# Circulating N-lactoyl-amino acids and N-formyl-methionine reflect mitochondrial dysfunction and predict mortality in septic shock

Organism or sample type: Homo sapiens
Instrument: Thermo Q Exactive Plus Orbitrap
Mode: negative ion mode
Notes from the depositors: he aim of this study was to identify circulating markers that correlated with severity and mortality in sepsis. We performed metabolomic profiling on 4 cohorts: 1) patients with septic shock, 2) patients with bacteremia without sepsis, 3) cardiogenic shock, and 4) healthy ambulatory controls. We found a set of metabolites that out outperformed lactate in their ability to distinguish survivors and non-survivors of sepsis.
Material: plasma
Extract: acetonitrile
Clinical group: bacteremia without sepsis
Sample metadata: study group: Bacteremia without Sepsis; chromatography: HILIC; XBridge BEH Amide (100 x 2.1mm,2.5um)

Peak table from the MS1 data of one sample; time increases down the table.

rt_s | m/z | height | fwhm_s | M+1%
91 | 243.124 | 1.6e5 | 12 | -
91 | 225.113 | 1.6e5 | 8 | -
91 | 517.390 | 1.4e5 | 6 | -
91 | 519.405 | 1.2e5 | 8 | -
91 | 265.181 | 1.0e5 | 7 | -
91 | 372.136 | 1.0e5 | 5 | -
91 | 269.139 | 9.9e4 | 8 | -
91 | 456.169 | 9.7e4 | 5 | -
91 | 93.400 | 9.6e4 | 5 | -
91 | 447.349 | 9.4e4 | 7 | -
91 | 577.483 | 7.8e4 | 6 | -
91 | 315.099 | 5.0e4 | 9 | -
92 | 750.544 | 8.4e5 | 6 | 48
92 | 445.332 | 6.1e5 | 6 | 30
92 | 746.513 | 5.7e5 | 5 | 47
92 | 135.056 | 5.3e5 | 9 | -
92 | 198.150 | 4.6e5 | 7 | -
92 | 774.543 | 2.8e5 | 6 | 46
92 | 329.176 | 2.3e5 | 8 | -
92 | 152.986 | 2.0e5 | 8 | -
92 | 224.166 | 1.8e5 | 9 | -
92 | 368.280 | 1.4e5 | 5 | -
92 | 402.192 | 1.4e5 | 9 | -
92 | 140.035 | 1.2e5 | 7 | -
92 | 595.494 | 1.0e5 | 8 | -
92 | 443.316 | 9.5e4 | 5 | -
92 | 413.163 | 8.8e4 | 5 | -
92 | 591.463 | 7.7e4 | 5 | -
92 | 545.421 | 6.8e4 | 5 | -
93 | 738.508 | 1.1e6 | 5 | 53
93 | 766.539 | 8.2e5 | 5 | 42
93 | 764.522 | 6.9e5 | 6 | 45
93 | 724.528 | 6.1e5 | 5 | 45
93 | 762.507 | 5.6e5 | 5 | 51
93 | 726.544 | 4.7e5 | 6 | -
93 | 284.223 | 4.6e5 | 6 | -
93 | 827.595 | 2.6e5 | 10 | 35
93 | 814.561 | 2.5e5 | 7 | 57
93 | 324.068 | 2.5e5 | 6 | -
93 | 273.134 | 2.1e5 | 7 | -
93 | 280.078 | 1.3e5 | 5 | -
93 | 181.123 | 1.2e5 | 9 | -
93 | 194.082 | 1.1e5 | 5 | -
93 | 830.590 | 7.1e4 | 8 | -
93 | 147.118 | 6.4e4 | 5 | -
93 | 249.160 | 5.5e4 | 8 | -
94 | 799.561 | 8.1e5 | 8 | 49
94 | 714.508 | 7.6e5 | 5 | -
94 | 698.513 | 6.9e5 | 6 | -
94 | 300.182 | 6.1e5 | 6 | 16
94 | 385.169 | 5.8e5 | 7 | 22
94 | 180.103 | 5.6e5 | 5 | -
94 | 225.124 | 5.2e5 | 6 | -
94 | 790.562 | 5.1e5 | 7 | 35
94 | 246.075 | 4.6e5 | 6 | 28
94 | 540.336 | 3.0e5 | 6 | -
94 | 310.088 | 2.4e5 | 5 | -
94 | 332.105 | 2.4e5 | 6 | -
94 | 281.959 | 1.9e5 | 5 | -
94 | 279.961 | 1.7e5 | 6 | -
94 | 230.140 | 1.5e5 | 8 | -
94 | 171.012 | 1.4e5 | 5 | -
94 | 489.322 | 1.3e5 | 5 | -
94 | 241.156 | 1.2e5 | 5 | -
94 | 144.066 | 1.1e5 | 7 | -
94 | 90.845 | 9.3e4 | 8 | -
94 | 239.067 | 8.9e4 | 9 | -
94 | 298.119 | 8.2e4 | 14 | -
95 | 302.176 | 9.3e5 | 5 | 19
95 | 241.181 | 9.1e5 | 7 | 14
95 | 108.022 | 6.3e5 | 5 | -
95 | 82.954 | 6.0e5 | 6 | -
95 | 155.108 | 5.5e5 | 6 | -
95 | 313.238 | 3.9e5 | 5 | -
95 | 152.011 | 3.8e5 | 5 | -
95 | 199.097 | 3.7e5 | 7 | -
95 | 203.997 | 2.3e5 | 7 | -
95 | 84.951 | 2.3e5 | 6 | -
95 | 124.991 | 2.3e5 | 5 | -
95 | 156.067 | 2.1e5 | 6 | -
95 | 315.254 | 2.1e5 | 5 | -
95 | 440.059 | 1.9e5 | 9 | -
95 | 280.611 | 1.7e5 | 5 | -
95 | 220.976 | 1.6e5 | 8 | -
95 | 191.108 | 1.5e5 | 14 | -
95 | 538.321 | 1.4e5 | 5 | -
95 | 245.103 | 1.1e5 | 5 | -
95 | 137.097 | 1.0e5 | 6 | -
95 | 128.035 | 9.7e4 | 15 | -
95 | 256.155 | 9.3e4 | 6 | -
95 | 90.010 | 6.4e4 | 60 | -
95 | 489.359 | 5.7e4 | 5 | -
95 | 463.343 | 5.5e4 | 7 | -
97 | 98.025 | 1.1e6 | 3 | -
97 | 885.549 | 8.0e5 | 3 | 55
97 | 509.288 | 6.6e5 | 3 | -
97 | 221.082 | 6.0e5 | 3 | -
97 | 127.051 | 5.8e5 | 3 | -
97 | 280.622 | 5.6e5 | 3 | -
97 | 242.176 | 5.5e5 | 10 | -
97 | 861.549 | 4.9e5 | 3 | 51
97 | 241.072 | 4.5e5 | 6 | -
97 | 163.076 | 4.1e5 | 5 | -
97 | 311.223 | 3.7e5 | 5 | -
97 | 285.182 | 3.5e5 | 11 | 28
97 | 121.102 | 3.3e5 | 5 | -
97 | 833.519 | 3.2e5 | 3 | -
97 | 134.895 | 3.1e5 | 5 | -
97 | 173.118 | 3.1e5 | 5 | -
97 | 101.025 | 2.9e5 | 9 | -
97 | 91.055 | 2.9e5 | 3 | -
97 | 857.518 | 2.8e5 | 3 | -
97 | 537.416 | 2.8e5 | 6 | -
97 | 253.144 | 2.8e5 | 5 | -
97 | 859.532 | 2.7e5 | 3 | -
97 | 883.534 | 2.5e5 | 3 | -
97 | 201.150 | 2.5e5 | 7 | -
97 | 835.534 | 2.4e5 | 5 | -
97 | 257.103 | 2.3e5 | 5 | -
97 | 431.317 | 2.2e5 | 6 | -
97 | 211.109 | 2.1e5 | 5 | -
97 | 445.296 | 2.0e5 | 3 | -
97 | 150.056 | 1.9e5 | 9 | -
97 | 496.274 | 1.8e5 | 7 | 25
97 | 326.083 | 1.8e5 | 3 | -
97 | 199.134 | 1.7e5 | 5 | -
97 | 265.075 | 1.7e5 | 14 | -
97 | 363.113 | 1.7e5 | 7 | -
97 | 232.059 | 1.6e5 | 13 | -
97 | 359.186 | 1.6e5 | 6 | -
97 | 233.139 | 1.4e5 | 5 | -
97 | 141.056 | 1.3e5 | 6 | -
97 | 123.045 | 1.2e5 | 9 | -
97 | 267.091 | 1.1e5 | 11 | -
97 | 285.207 | 1.0e5 | 12 | -
97 | 229.181 | 9.8e4 | 13 | -
97 | 299.150 | 9.6e4 | 8 | -
97 | 234.076 | 7.4e4 | 5 | -
97 | 149.061 | 7.0e4 | 6 | -
97 | 113.061 | 5.3e4 | 6 | -
98 | 761.581 | 6.8e5 | 6 | 49
98 | 224.971 | 6.1e5 | 7 | -
98 | 261.134 | 5.5e5 | 7 | -
98 | 501.287 | 4.5e5 | 3 | -
98 | 759.565 | 4.4e5 | 5 | -
98 | 211.134 | 3.1e5 | 8 | -
98 | 411.203 | 2.9e5 | 5 | -
98 | 208.976 | 2.6e5 | 7 | -
98 | 733.550 | 2.3e5 | 5 | -
98 | 404.126 | 2.0e5 | 6 | -
98 | 288.182 | 1.9e5 | 8 | -
98 | 183.043 | 1.8e5 | 11 | -
98 | 439.374 | 1.8e5 | 5 | -
98 | 314.096 | 1.7e5 | 5 | -
98 | 787.597 | 7.4e4 | 8 | -
99 | 159.103 | 1.0e6 | 5 | 9
99 | 372.239 | 6.9e5 | 5 | 22
99 | 108.045 | 4.5e5 | 13 | -
99 | 211.059 | 2.7e5 | 5 | -
99 | 399.184 | 2.0e5 | 16 | -
99 | 538.351 | 1.7e5 | 5 | -
99 | 125.036 | 1.7e5 | 8 | -
99 | 159.030 | 1.6e5 | 5 | -
99 | 222.113 | 1.6e5 | 5 | -
99 | 263.129 | 8.2e4 | 5 | -
99 | 295.807 | 8.1e4 | 94 | -
100 | 141.092 | 1.1e6 | 17 | 9
100 | 157.050 | 7.9e5 | 21 | -
100 | 177.040 | 6.3e5 | 11 | 8
100 | 305.172 | 3.3e5 | 9 | -
100 | 181.087 | 2.6e5 | 19 | -
100 | 202.087 | 2.6e5 | 5 | -
100 | 111.009 | 1.6e5 | 24 | -
100 | 819.551 | 1.6e5 | 11 | -
100 | 297.124 | 1.3e5 | 8 | -
100 | 113.036 | 1.2e5 | 32 | -
100 | 229.072 | 1.1e5 | 5 | -
100 | 120.045 | 8.2e4 | 13 | -
100 | 425.201 | 8.1e4 | 14 | -
100 | 122.025 | 6.9e4 | 63 | -
100 | 498.260 | 5.3e4 | 11 | -
101 | 602.346 | 1.1e6 | 6 | 38
101 | 565.362 | 6.6e5 | 5 | 28
101 | 604.362 | 4.9e5 | 5 | 30
101 | 585.353 | 4.1e5 | 5 | 32
101 | 626.346 | 1.5e5 | 6 | -
101 | 253.135 | 1.3e5 | 7 | -
101 | 650.403 | 6.1e4 | 5 | -
101 | 460.219 | 4.9e4 | 5 | -
102 | 563.347 | 9.7e5 | 5 | 29
102 | 254.623 | 7.0e5 | 5 | 28
102 | 583.337 | 5.9e5 | 6 | 28
102 | 435.132 | 3.7e5 | 12 | 23
102 | 182.038 | 2.9e5 | 12 | -
102 | 568.362 | 2.4e5 | 6 | -
102 | 504.308 | 2.4e5 | 4 | -
102 | 436.283 | 2.0e5 | 4 | -
102 | 524.278 | 1.7e5 | 5 | -
102 | 407.101 | 1.6e5 | 11 | -
102 | 605.321 | 1.2e5 | 5 | -
102 | 422.182 | 1.1e5 | 11 | -
102 | 566.347 | 9.9e4 | 4 | -
102 | 648.388 | 9.6e4 | 5 | -
102 | 526.294 | 8.3e4 | 4 | -
102 | 395.101 | 7.6e4 | 12 | -
102 | 248.072 | 5.3e4 | 29 | -
104 | 480.309 | 9.1e5 | 5 | 27
104 | 581.321 | 8.6e5 | 7 | 26
104 | 540.331 | 3.2e5 | 6 | -
104 | 328.162 | 2.3e5 | 7 | 40
104 | 624.388 | 1.8e5 | 6 | 35
104 | 576.331 | 1.8e5 | 5 | -
104 | 181.964 | 8.4e4 | 12 | -
104 | 124.984 | 5.8e4 | 11 | -
104 | 143.991 | 5.8e4 | 14 | -
105 | 478.294 | 1.1e6 | 7 | 24
105 | 552.331 | 1.0e6 | 6 | 25
105 | 540.366 | 1.9e5 | 6 | -
105 | 535.315 | 1.8e5 | 5 | -
105 | 255.631 | 8.6e4 | 5 | -
105 | 502.294 | 8.4e4 | 8 | -
105 | 820.555 | 7.0e4 | 8 | -
106 | 243.899 | 1.0e6 | 6 | -
106 | 245.895 | 3.8e5 | 7 | -
106 | 161.913 | 2.2e5 | 9 | -
106 | 555.305 | 1.8e5 | 6 | -
106 | 821.566 | 9.1e4 | 12 | 47
106 | 438.177 | 6.7e4 | 9 | -
106 | 102.038 | 5.0e4 | 20 | -
107 | 452.278 | 4.7e5 | 6 | 20
107 | 169.018 | 4.6e5 | 12 | -
107 | 191.056 | 1.8e5 | 12 | -
107 | 162.940 | 1.1e5 | 10 | -
107 | 109.041 | 1.0e5 | 56 | -
107 | 241.899 | 9.6e4 | 5 | -
107 | 180.055 | 7.9e4 | 14 | -
107 | 847.581 | 7.1e4 | 13 | -
107 | 110.976 | 6.4e4 | 11 | -
107 | 764.555 | 6.1e4 | 12 | 56
107 | 425.111 | 5.5e4 | 12 | -
107 | 377.092 | 4.8e4 | 7 | -
107 | 247.892 | 4.6e4 | 5 | -
107 | 247.003 | 4.3e4 | 8 | -
108 | 263.023 | 2.7e5 | 11 | -
108 | 526.315 | 2.4e5 | 7 | 31
110 | 458.003 | 6.9e5 | 7 | 12
110 | 129.031 | 5.5e5 | 8 | -
110 | 164.035 | 4.0e5 | 18 | -
110 | 335.223 | 3.7e5 | 17 | 23
110 | 95.025 | 2.0e5 | 53 | -
110 | 461.996 | 1.7e5 | 10 | -
110 | 424.198 | 1.6e5 | 14 | -
110 | 216.078 | 9.6e4 | 16 | -
110 | 498.328 | 8.1e4 | 8 | -
110 | 415.180 | 7.4e4 | 17 | -
110 | 214.033 | 6.0e4 | 14 | -
110 | 166.015 | 5.6e4 | 20 | -
110 | 172.088 | 5.6e4 | 14 | -
110 | 130.095 | 5.1e4 | 14 | -
110 | 474.263 | 4.7e4 | 6 | -
110 | 200.056 | 4.7e4 | 8 | -
110 | 228.034 | 4.2e4 | 13 | -
111 | 394.056 | 1.1e6 | 12 | 13
111 | 114.020 | 8.0e5 | 11 | 6
111 | 390.077 | 5.2e5 | 17 | 19
111 | 500.296 | 4.3e5 | 11 | -
111 | 117.030 | 3.4e5 | 11 | -
111 | 268.997 | 2.9e5 | 13 | -
111 | 388.234 | 1.7e5 | 8 | -
111 | 333.192 | 1.3e5 | 10 | -
111 | 583.267 | 1.1e5 | 7 | -
111 | 463.307 | 8.6e4 | 22 | -
111 | 154.051 | 8.5e4 | 13 | -
111 | 185.082 | 8.0e4 | 19 | -
111 | 397.169 | 6.7e4 | 24 | -
111 | 240.036 | 6.6e4 | 10 | -
111 | 450.262 | 6.2e4 | 7 | -
111 | 223.065 | 6.1e4 | 12 | -
111 | 862.553 | 6.1e4 | 5 | -
111 | 162.056 | 4.7e4 | 26 | -
112 | 321.167 | 2.8e5 | 11 | -
112 | 134.007 | 2.0e5 | 17 | -
112 | 171.103 | 1.6e5 | 45 | -
112 | 274.079 | 1.4e5 | 11 | -
112 | 283.975 | 9.0e4 | 17 | -
112 | 281.977 | 8.9e4 | 17 | -
112 | 115.035 | 6.1e4 | 13 | -
113 | 113.097 | 5.7e5 | 18 | 8
113 | 331.061 | 2.8e5 | 12 | 16
113 | 398.123 | 6.0e4 | 15 | -
113 | 307.969 | 5.6e4 | 6 | -
114 | 88.012 | 7.5e4 | 14 | -
114 | 133.992 | 5.8e4 | 12 | -
114 | 101.981 | 5.1e4 | 8 | -
114 | 166.051 | 4.7e4 | 35 | -
116 | 211.084 | 6.6e5 | 12 | 9
116 | 451.307 | 4.5e5 | 24 | -
116 | 246.135 | 2.9e5 | 14 | 10
116 | 179.071 | 1.2e5 | 20 | -
116 | 193.050 | 1.1e5 | 19 | -
116 | 423.096 | 9.9e4 | 11 | -
116 | 197.118 | 6.0e4 | 17 | -
116 | 213.017 | 5.2e4 | 6 | -
117 | 318.192 | 4.3e5 | 18 | 18
117 | 214.145 | 3.2e5 | 13 | -
117 | 168.981 | 2.5e5 | 12 | -
117 | 249.134 | 2.2e5 | 14 | -
117 | 145.087 | 2.1e5 | 19 | -
117 | 319.176 | 1.4e5 | 12 | -
117 | 434.291 | 1.4e5 | 22 | 28
117 | 175.025 | 1.1e5 | 8 | -
117 | 197.043 | 9.6e4 | 14 | -
117 | 177.056 | 9.4e4 | 18 | -
117 | 199.018 | 8.8e4 | 10 | -
117 | 432.981 | 7.9e4 | 8 | -
117 | 171.056 | 7.0e4 | 25 | -
117 | 304.176 | 6.4e4 | 13 | -
117 | 430.984 | 5.9e4 | 6 | -
117 | 397.223 | 4.9e4 | 31 | -
117 | 301.177 | 4.9e4 | 14 | -
117 | 94.995 | 4.8e4 | 10 | -
117 | 96.960 | 4.6e4 | 14 | -
117 | 251.966 | 4.3e4 | 16 | -
118 | 201.113 | 5.9e5 | 19 | 12
118 | 134.895 | 5.1e5 | 14 | -
118 | 391.285 | 4.4e5 | 23 | 27
118 | 136.892 | 1.9e5 | 14 | -
118 | 213.077 | 1.8e5 | 16 | -
118 | 367.037 | 1.5e5 | 7 | -
118 | 374.218 | 1.4e5 | 12 | -
118 | 369.034 | 6.7e4 | 7 | -
118 | 160.040 | 6.4e4 | 14 | -
118 | 165.047 | 6.1e4 | 8 | -
118 | 220.976 | 5.9e4 | 19 | -
118 | 135.895 | 5.9e4 | 13 | -
118 | 136.991 | 4.3e4 | 17 | -
119 | 227.129 | 3.8e5 | 11 | 14
119 | 221.067 | 2.3e5 | 11 | -
119 | 452.310 | 1.3e5 | 29 | -
119 | 172.958 | 1.3e5 | 12 | -
119 | 209.045 | 9.0e4 | 13 | -
119 | 294.148 | 8.3e4 | 8 | -
119 | 197.022 | 7.1e4 | 6 | -
119 | 145.041 | 6.9e4 | 25 | -
119 | 239.106 | 5.4e4 | 11 | -
119 | 271.094 | 5.3e4 | 12 | -
119 | 239.093 | 4.3e4 | 19 | -
120 | 179.035 | 8.5e5 | 19 | 10
120 | 200.129 | 2.3e5 | 28 | -
120 | 214.054 | 2.0e5 | 11 | -
120 | 191.129 | 1.4e5 | 17 | -
120 | 374.082 | 1.1e5 | 12 | -
120 | 274.166 | 8.8e4 | 16 | -
120 | 139.004 | 7.5e4 | 17 | -
120 | 115.037 | 7.2e4 | 7 | -
120 | 258.171 | 6.8e4 | 13 | -
120 | 329.233 | 5.1e4 | 26 | -
122 | 147.045 | 8.4e5 | 19 | 11
122 | 102.020 | 4.1e5 | 12 | -
122 | 119.050 | 3.9e5 | 20 | 8
122 | 125.036 | 1.8e5 | 14 | -
122 | 116.080 | 1.5e5 | 16 | -
122 | 163.051 | 9.7e4 | 12 | -
122 | 183.066 | 9.1e4 | 18 | -
122 | 331.130 | 7.9e4 | 32 | -
122 | 213.007 | 5.2e4 | 8 | -
122 | 114.998 | 5.0e4 | 8 | -
122 | 247.059 | 4.5e4 | 20 | -
122 | 424.234 | 4.2e4 | 7 | -
123 | 412.984 | 1.2e5 | 5 | -
123 | 410.987 | 9.9e4 | 5 | -
123 | 198.041 | 8.5e4 | 16 | -
124 | 338.097 | 2.1e5 | 12 | 16
124 | 93.035 | 9.8e4 | 28 | -
124 | 240.972 | 8.7e4 | 7 | -
124 | 242.970 | 7.5e4 | 7 | -
124 | 610.372 | 4.3e4 | 11 | -
125 | 127.040 | 3.2e5 | 18 | -
125 | 165.061 | 7.7e4 | 10 | -
125 | 124.052 | 7.4e4 | 14 | -
125 | 283.055 | 6.7e4 | 6 | -
125 | 285.053 | 6.5e4 | 7 | -
125 | 285.708 | 6.0e4 | 8 | -
125 | 226.961 | 5.6e4 | 11 | -
125 | 303.681 | 5.4e4 | 14 | -
125 | 333.653 | 4.9e4 | 11 | -
125 | 287.705 | 4.7e4 | 11 | -
125 | 887.561 | 4.4e4 | 11 | -
125 | 245.763 | 4.2e4 | 10 | -
126 | 161.009 | 7.4e5 | 13 | 6
126 | 151.040 | 4.3e5 | 22 | 8
126 | 337.004 | 4.2e5 | 14 | 11
126 | 331.655 | 1.1e5 | 10 | -
126 | 329.657 | 8.2e4 | 11 | -
126 | 243.765 | 6.4e4 | 12 | -
126 | 123.056 | 5.1e4 | 48 | -
126 | 296.687 | 5.1e4 | 10 | -
126 | 857.518 | 4.9e4 | 10 | -
126 | 224.963 | 4.7e4 | 10 | -
128 | 182.825 | 6.1e5 | 11 | -
